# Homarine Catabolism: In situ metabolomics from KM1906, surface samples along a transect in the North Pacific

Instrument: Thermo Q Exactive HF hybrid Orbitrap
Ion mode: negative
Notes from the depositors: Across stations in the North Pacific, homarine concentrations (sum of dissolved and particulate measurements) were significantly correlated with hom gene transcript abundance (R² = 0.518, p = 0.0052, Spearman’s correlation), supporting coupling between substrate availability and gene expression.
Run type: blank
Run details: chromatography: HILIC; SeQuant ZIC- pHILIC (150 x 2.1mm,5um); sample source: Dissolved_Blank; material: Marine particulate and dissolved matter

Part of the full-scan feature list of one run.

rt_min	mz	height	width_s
19.19	112.998	6.6e4	10
19.19	117.045	5.8e4	10
19.19	203.093	4.5e4	9
19.21	118.040	3.0e5	7
19.21	152.046	1.2e5	9
19.21	89.013	1.1e5	7
19.21	172.062	1.1e5	8
19.21	199.062	7.4e4	5
19.21	120.019	7.2e4	14
19.21	191.093	6.9e4	10
19.21	174.066	6.5e4	10
19.21	205.073	6.5e4	9
19.21	123.979	4.8e4	13
19.22	61.036	7.0e4	5
19.22	216.921	6.9e4	28
19.22	458.839	5.8e4	10
19.22	62.021	5.2e4	8
19.26	380.863	6.9e4	49
19.26	161.082	6.3e4	12
19.26	74.992	4.8e4	8
19.26	228.050	4.5e4	9
19.27	164.082	6.3e4	9
19.27	406.903	6.0e4	9
19.27	335.902	4.2e4	8
19.30	107.049	8.4e4	29
19.32	196.935	5.9e4	20
19.32	159.011	5.2e4	8
19.33	123.976	5.2e4	7
19.35	77.968	7.6e4	14
19.37	72.992	1.0e5	44
19.37	61.027	6.7e4	9
19.37	123.999	4.4e4	8
19.37	123.907	4.2e4	6
19.38	96.987	5.7e4	9
19.38	99.044	4.7e4	7
19.40	227.029	9.4e4	23
19.40	142.040	8.0e4	9
19.40	151.050	7.2e4	7
19.40	158.046	7.1e4	7
19.40	140.965	4.5e4	10
